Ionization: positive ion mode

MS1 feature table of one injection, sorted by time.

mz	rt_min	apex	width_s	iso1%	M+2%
1036.594	11.37	3.5e1	4	-	-
286.125	11.37	2.5e1	5	-	-
143.962	11.37	2.2e1	8	-	-
553.275	11.37	2.0e1	6	-	-
406.179	11.37	1.9e1	5	-	-
431.199	11.38	2.7e1	4	-	-
111.519	11.38	2.2e1	6	-	-
355.286	11.39	4.7e1	3	-	-
141.963	11.39	4.2e1	14	-	-
696.418	11.39	3.3e1	2	30	-
733.291	11.39	2.1e1	3	-	-
703.384	11.39	2.0e1	4	-	-
130.969	11.39	1.8e1	12	-	-
100.509	11.40	2.8e1	11	-	-
128.954	11.40	2.4e1	8	-	-
732.319	11.40	2.4e1	6	-	-
338.281	11.41	3.1e1	5	-	-
1026.541	11.42	4.8e1	4	-	-
1027.524	11.43	2.7e1	5	-	-
403.150	11.45	2.5e1	5	-	-
534.213	11.46	4.3e1	7	-	-
533.220	11.46	4.1e1	6	-	-
155.011	11.46	3.4e1	7	-	-
600.184	11.46	2.8e1	6	-	-
543.207	11.46	2.5e1	3	-	-
491.183	11.46	1.7e1	5	-	-
186.964	11.46	1.6e1	4	-	-
565.188	11.46	1.6e1	3	-	-
554.168	11.46	1.6e1	3	-	-
1037.477	11.47	3.2e1	6	-	-
1569.720	11.47	3.0e1	4	-	-
281.089	11.47	2.8e1	3	-	-
403.155	11.47	2.2e1	5	-	-
217.196	11.47	2.2e1	6	-	-
533.712	11.47	2.2e1	4	-	-
1567.695	11.47	1.9e1	4	-	-
229.050	11.48	8.2e1	4	-	-
1063.436	11.48	7.3e1	7	74	-
1031.493	11.48	7.1e1	4	63	66
1004.532	11.48	6.2e1	3	70	-
560.176	11.48	4.8e1	4	-	-
467.124	11.48	4.2e1	5	-	-
1036.459	11.48	3.8e1	4	-	-
532.223	11.48	3.1e1	5	-	-
275.201	11.48	3.0e1	4	-	-
1047.549	11.48	2.9e1	4	-	-
1039.459	11.48	2.9e1	4	89	-
443.182	11.48	2.3e1	6	-	-
231.212	11.48	1.9e1	5	-	-
1540.704	11.48	1.9e1	4	-	-
559.677	11.48	1.9e1	2	-	-
1542.741	11.48	1.8e1	5	117	-
500.274	11.48	7.7e1	7	34	-
241.197	11.48	6.5e1	7	16	-
1038.474	11.48	5.2e1	5	-	-
247.060	11.48	3.6e1	6	-	-
1488.821	11.48	2.7e1	5	75	-
1570.686	11.48	2.4e1	5	100	-
470.133	11.48	2.2e1	7	-	-
468.135	11.48	1.8e1	4	-	-
1036.488	11.49	4.3e1	4	-	-
540.260	11.49	2.7e1	5	-	-
293.213	11.49	2.7e1	8	-	-
410.201	11.49	2.7e1	4	-	-
1459.853	11.49	2.3e1	4	-	-
110.017	11.49	2.2e1	5	-	-
535.219	11.49	2.1e1	6	-	-
956.575	11.50	7.4e1	5	-	-
1046.567	11.50	5.4e1	4	-	-
1035.479	11.50	3.9e1	6	-	-
1078.504	11.50	2.4e1	8	-	-
370.162	11.50	2.3e1	7	-	-
282.091	11.50	1.9e1	6	-	-
1027.594	11.51	5.4e1	5	-	-
540.764	11.51	4.4e1	5	-	-
1028.566	11.51	2.3e1	7	-	-
1503.897	11.51	1.6e1	4	-	-
1048.588	11.52	4.4e1	5	-	-
541.762	11.52	3.4e1	6	-	-
525.766	11.52	3.2e1	5	-	-
539.761	11.52	2.6e1	4	-	-
540.756	11.53	4.5e1	5	-	-
453.248	11.53	3.9e1	3	-	-
502.333	11.53	2.9e1	4	-	-
619.265	11.53	4.1e1	5	-	-
1075.521	11.53	2.1e1	5	-	-
1061.651	11.54	8.6e1	4	-	-
547.296	11.54	7.8e1	3	55	-
288.630	11.54	6.0e1	6	34	-
287.129	11.54	2.9e1	3	-	-
240.101	11.54	2.9e1	6	-	-
575.258	11.54	1.9e1	5	-	-
548.299	11.55	8.6e1	4	58	-
807.963	11.55	3.3e1	3	-	-
139.990	11.55	3.1e1	14	-	-
289.630	11.55	2.5e1	4	-	-
335.157	11.55	1.8e1	3	-	-
992.604	11.55	1.8e1	3	-	-
287.629	11.56	6.7e1	5	-	-
453.239	11.56	3.3e1	3	-	-
574.250	11.56	2.9e1	4	-	-
278.623	11.56	2.6e1	5	-	-
1043.560	11.56	1.8e1	5	-	-
545.790	11.57	5.7e1	4	-	-
1082.544	11.57	3.2e1	6	-	-
570.242	11.58	2.7e1	3	-	-
572.246	11.58	2.4e1	5	-	-
405.274	11.58	2.1e1	4	-	-
573.233	11.58	2.1e1	4	-	-
641.253	11.59	1.9e1	4	-	-
633.199	11.59	8.4e1	6	-	-
561.275	11.59	7.6e1	6	-	-
547.363	11.59	6.4e1	4	-	-
632.198	11.59	5.6e1	6	-	-
637.203	11.59	5.6e1	6	-	-
801.945	11.59	2.4e1	5	-	-
1152.521	11.59	2.4e1	3	-	-
601.261	11.60	7.3e1	6	49	-
262.228	11.60	5.4e1	4	-	-
1147.527	11.60	5.0e1	5	61	-
596.319	11.60	4.2e1	6	-	-
1146.523	11.60	2.6e1	4	-	-
799.443	11.60	2.3e1	4	-	-
562.268	11.60	1.7e1	4	-	-
1149.528	11.61	5.9e1	5	74	-
471.226	11.61	5.8e1	4	37	-
545.275	11.61	5.1e1	4	-	-
1083.555	11.61	3.2e1	4	64	57
617.241	11.61	2.7e1	6	-	-
573.245	11.61	2.6e1	5	-	-
515.323	11.62	6.2e1	4	38	-
243.211	11.62	5.7e1	5	-	-
800.433	11.62	5.5e1	4	100	-
431.195	11.62	4.6e1	4	-	-
542.777	11.62	4.4e1	5	-	-
610.251	11.62	3.7e1	3	-	-
269.180	11.62	3.2e1	5	-	-
568.241	11.63	7.9e1	7	-	-
569.247	11.63	6.5e1	6	44	73
311.029	11.63	3.7e1	5	-	-
100.507	11.63	3.0e1	8	-	-
553.279	11.63	2.8e1	7	-	-
611.239	11.63	2.0e1	5	-	-
511.254	11.64	6.9e1	5	-	-
309.029	11.64	3.1e1	5	-	-
492.314	11.64	3.7e1	5	-	-
111.521	11.65	2.4e1	9	-	-
223.995	11.65	1.7e1	4	-	-
139.993	11.66	3.3e1	6	-	-
128.953	11.66	2.2e1	12	-	-
130.969	11.69	1.9e1	7	-	-
650.229	11.69	3.6e1	5	-	-
115.967	11.69	3.0e1	11	-	-
580.301	11.70	5.1e1	6	-	-
653.220	11.70	4.5e1	5	-	-
677.369	11.70	2.3e1	4	-	-
143.962	11.70	2.0e1	4	-	-
651.228	11.71	4.3e1	6	-	-
184.988	11.77	3.5e1	10	-	-
333.151	11.78	2.6e1	7	-	-
353.165	11.78	1.9e1	7	-	-
1102.811	11.79	2.6e1	4	93	-
141.961	11.80	3.8e1	11	-	-
350.160	11.80	2.4e1	5	-	-
130.968	11.80	2.1e1	8	-	-
112.518	11.80	1.9e1	5	-	-
494.328	11.81	4.1e1	4	-	-
1103.817	11.81	2.2e1	5	-	-
1103.072	11.81	2.1e1	3	95	-
128.951	11.82	2.2e1	12	-	-
1103.589	11.82	2.2e1	2	-	-
545.379	11.82	1.7e1	4	-	-
223.993	11.82	1.6e1	5	-	-
143.962	11.86	3.0e1	27	-	-
158.963	11.90	5.6e1	33	-	-
508.281	11.91	3.9e1	5	-	-
336.264	11.91	6.9e1	5	-	-
271.062	11.91	2.8e1	4	-	-
560.196	11.91	2.7e1	6	-	-
253.051	11.92	4.4e1	6	-	-
465.265	11.92	3.1e1	8	-	-
277.214	11.92	1.9e1	4	-	-
279.104	11.92	1.8e1	8	-	-
1013.542	11.92	1.7e1	3	-	-
112.518	11.94	2.2e1	4	-	-
415.225	11.95	3.3e1	7	-	-
261.226	11.95	2.9e1	6	-	-
433.237	11.97	7.4e1	8	-	-
455.223	11.97	4.0e1	8	-	-
165.986	11.97	2.0e1	7	-	-
141.962	11.99	4.6e1	7	-	-
434.238	11.99	2.7e1	5	-	-
520.348	12.00	1.8e1	5	-	-
533.366	12.01	2.0e1	6	-	-
533.377	12.02	2.3e1	4	-	-
484.384	12.02	3.1e1	4	-	-
423.335	12.03	2.0e1	4	-	-
678.375	12.03	1.7e1	4	-	-
313.251	12.04	7.9e1	4	-	-
433.242	12.04	5.5e1	4	-	-
356.155	12.04	2.4e1	5	-	-
113.016	12.04	2.1e1	10	-	-
677.382	12.05	4.8e1	5	-	-
380.333	12.05	3.8e1	4	-	-
291.255	12.05	1.8e1	3	-	-
446.326	12.05	1.7e1	6	-	-
445.317	12.06	7.5e1	5	-	-
440.358	12.06	3.1e1	5	-	-
703.407	12.06	2.4e1	7	46	17
415.305	12.06	1.7e1	7	-	-
424.361	12.07	3.1e1	3	-	-
379.307	12.07	3.0e1	4	-	-
410.353	12.07	2.3e1	6	-	-
468.379	12.07	2.2e1	4	-	-
241.885	12.07	2.1e1	4	-	-
366.327	12.08	3.5e1	5	-	-
182.971	12.09	3.3e1	13	-	-
112.521	12.09	1.8e1	8	-	-
436.287	12.13	7.8e1	6	-	-
115.966	12.13	2.4e1	17	-	-
184.986	12.13	4.1e1	18	-	-
262.150	12.13	2.6e1	5	-	-
907.582	12.13	2.4e1	4	-	-
510.212	12.14	1.8e1	4	-	-
139.990	12.15	5.2e1	30	-	-
371.287	12.15	1.9e1	5	-	-
650.214	12.16	2.1e1	5	-	-
297.650	12.16	1.7e1	3	-	-
949.632	12.17	2.5e1	5	-	-
598.294	12.18	5.6e1	5	-	-
262.145	12.18	3.0e1	5	-	-
596.262	12.18	2.6e1	4	-	-
275.633	12.18	1.9e1	7	-	-
655.218	12.18	1.7e1	3	-	-
619.293	12.19	6.5e1	8	33	-
297.146	12.19	4.2e1	5	-	-
651.218	12.19	2.3e1	9	-	-
276.630	12.19	2.1e1	5	-	-
619.283	12.19	6.7e1	8	32	-
524.298	12.19	5.0e1	3	-	-
337.279	12.20	4.3e1	7	-	-
296.143	12.20	4.2e1	6	-	-
182.971	12.20	3.8e1	4	-	-
599.286	12.20	2.1e1	4	-	-
620.282	12.21	2.9e1	3	-	-
561.280	12.21	2.8e1	4	-	-
539.316	12.21	1.7e1	4	-	-
480.311	12.22	7.3e1	6	37	-
544.339	12.22	3.1e1	8	-	-
115.965	12.22	2.6e1	5	-	-
240.099	12.23	1.9e1	5	-	-
140.997	12.24	2.6e1	20	-	-
277.217	12.25	4.9e1	4	-	-
139.990	12.27	5.3e1	9	-	-
143.959	12.28	3.3e1	8	-	-
415.229	12.29	3.4e1	14	-	-
141.962	12.30	4.6e1	7	-	-
110.018	12.30	3.7e1	46	-	-
165.988	12.32	2.5e1	4	-	-
433.237	12.33	3.9e1	15	-	-
158.964	12.35	5.2e1	42	-	-
141.984	12.35	2.1e1	4	-	-
141.959	12.36	3.0e1	4	-	-
471.252	12.38	1.7e1	2	-	-
336.262	12.39	3.1e1	9	-	-
143.964	12.40	3.4e1	7	-	-
165.991	12.40	2.4e1	6	-	-
223.991	12.41	1.8e1	16	-	-
139.992	12.41	5.2e1	4	-	-
115.966	12.41	3.0e1	8	-	-
507.275	12.41	3.0e1	5	-	-
529.250	12.43	2.7e1	5	-	-
184.985	12.44	4.6e1	13	-	-
481.313	12.46	5.3e1	7	-	-
539.319	12.47	3.6e1	3	33	-
110.019	12.48	3.3e1	12	-	-
154.980	12.49	2.8e1	3	-	-
165.987	12.51	2.0e1	12	-	-
355.288	12.52	2.5e1	4	-	-
544.340	12.53	4.5e1	3	-	-
335.262	12.53	3.2e1	5	-	-
289.639	12.54	2.3e1	8	-	-
128.952	12.54	2.2e1	21	-	-
241.887	12.57	2.2e1	3	-	-
112.517	12.57	2.2e1	21	-	-
113.013	12.58	2.6e1	6	-	-
149.024	12.59	4.3e1	6	-	-
154.976	12.59	2.6e1	4	-	-
111.987	12.61	1.7e1	6	-	-
243.888	12.62	1.8e1	5	-	-
115.966	12.63	2.7e1	22	-	-
111.520	12.63	4.1e1	55	-	-
128.956	12.64	1.9e1	4	-	-
165.990	12.65	1.8e1	3	-	-
473.350	12.65	1.7e1	5	-	-
223.992	12.67	2.6e1	10	-	-
141.960	12.68	3.5e1	6	-	-
140.995	12.68	3.2e1	6	-	-
637.220	12.69	1.7e1	6	-	-
581.319	12.70	2.0e1	4	-	-
546.327	12.72	3.3e1	4	39	-
115.962	12.74	2.1e1	4	-	-
186.983	12.74	2.1e1	3	-	-
588.369	12.74	4.8e1	7	-	-
622.372	12.75	4.1e1	5	-	-
165.990	12.75	2.0e1	4	-	-
141.986	12.76	3.2e1	4	-	-
241.886	12.76	2.8e1	9	-	-
184.991	12.77	4.9e1	5	-	-
141.960	12.77	4.5e1	7	-	-
335.265	12.77	3.8e1	4	-	-
303.690	12.77	1.7e1	6	-	-
223.988	12.79	2.6e1	6	-	-
165.988	12.80	2.3e1	5	-	-
113.016	12.82	2.7e1	25	-	-
223.992	12.82	2.1e1	6	-	-
100.012	12.83	1.7e1	10	-	-
509.293	12.84	3.3e1	3	-	-
125.968	12.84	1.8e1	6	-	-
490.267	12.85	2.0e1	5	-	-
335.265	12.86	5.8e1	6	-	-
335.259	12.88	6.4e1	10	-	-
471.251	12.89	7.3e1	2	39	-
339.283	12.90	2.7e1	9	-	-
243.886	12.91	2.0e1	12	-	-
473.167	12.93	2.8e1	5	-	-
566.208	12.93	2.2e1	7	-	-
469.123	12.93	1.8e1	6	-	-
263.237	12.94	2.1e1	4	-	-
813.461	12.94	1.9e1	10	-	-
473.269	12.95	7.2e1	7	30	-
1017.583	12.95	3.6e1	6	-	-
158.967	12.95	3.3e1	10	-	-
473.158	12.95	3.2e1	9	-	-
562.207	12.95	2.2e1	6	-	-
491.282	12.95	8.0e1	7	-	-
565.209	12.95	6.0e1	7	-	-
483.135	12.95	1.6e1	5	-	-
182.964	12.96	3.4e1	8	-	-
1073.481	12.96	1.9e1	6	-	-
812.463	12.97	3.4e1	12	-	-
567.207	12.97	2.9e1	8	-	-
503.274	12.97	1.8e1	6	-	-
125.969	12.97	1.6e1	8	-	-
546.330	12.98	7.6e1	5	-	-
545.382	12.98	3.4e1	6	-	-
580.326	12.98	3.3e1	6	-	-
141.984	12.98	2.4e1	4	-	-
334.315	12.98	1.6e1	2	-	-
546.321	12.99	7.2e1	5	-	-
143.962	12.99	3.8e1	39	-	-
113.968	12.99	3.3e1	4	-	-
545.390	12.99	2.3e1	6	-	-
465.722	13.00	3.2e1	9	94	-
511.364	13.00	2.3e1	2	-	-
154.972	13.00	2.1e1	5	-	-
890.540	13.01	3.5e1	6	-	-
873.525	13.01	8.6e1	6	-	-
465.223	13.02	7.6e1	10	40	-
549.416	13.02	6.4e1	10	46	-
659.364	13.02	5.8e1	5	35	-
622.372	13.02	3.9e1	6	-	-
141.959	13.02	3.8e1	10	-	-
303.691	13.03	2.9e1	3	-	-
464.223	13.03	2.3e1	11	-	-
875.520	13.03	2.1e1	3	-	-
141.989	13.04	2.1e1	5	-	-
466.217	13.05	3.3e1	5	-	-
165.986	13.05	2.1e1	9	-	-
897.511	13.06	1.7e1	7	-	-
145.955	13.08	1.7e1	8	-	-
140.961	13.09	1.7e1	6	-	-
128.955	13.10	1.8e1	22	-	-
890.548	13.11	3.0e1	6	-	-
158.962	13.11	3.0e1	9	-	-
465.219	13.12	6.3e1	5	-	-
532.413	13.12	4.9e1	7	-	-
545.396	13.12	3.7e1	4	-	-
335.267	13.12	2.6e1	4	-	-
466.718	13.13	2.0e1	5	-	-
182.968	13.14	4.8e1	17	-	-
143.960	13.14	3.7e1	7	-	-
465.716	13.14	3.2e1	2	-	-
100.012	13.16	1.6e1	9	-	-
435.256	13.19	3.2e1	3	-	-
165.989	13.19	2.5e1	5	-	-
137.968	13.19	1.9e1	7	-	-
113.967	13.20	3.0e1	4	-	-
141.961	13.21	4.6e1	13	-	-
419.271	13.21	2.2e1	6	-	-
115.969	13.22	2.6e1	6	-	-
243.889	13.22	2.6e1	9	16	-
507.332	13.23	1.9e1	4	-	-
489.168	13.23	2.3e1	3	-	-
493.177	13.23	2.1e1	4	-	-
338.275	13.24	7.6e1	4	-	-
435.259	13.24	6.1e1	4	-	-
223.992	13.24	2.6e1	5	-	-
113.016	13.25	3.2e1	18	-	-
457.236	13.26	6.8e1	15	31	-
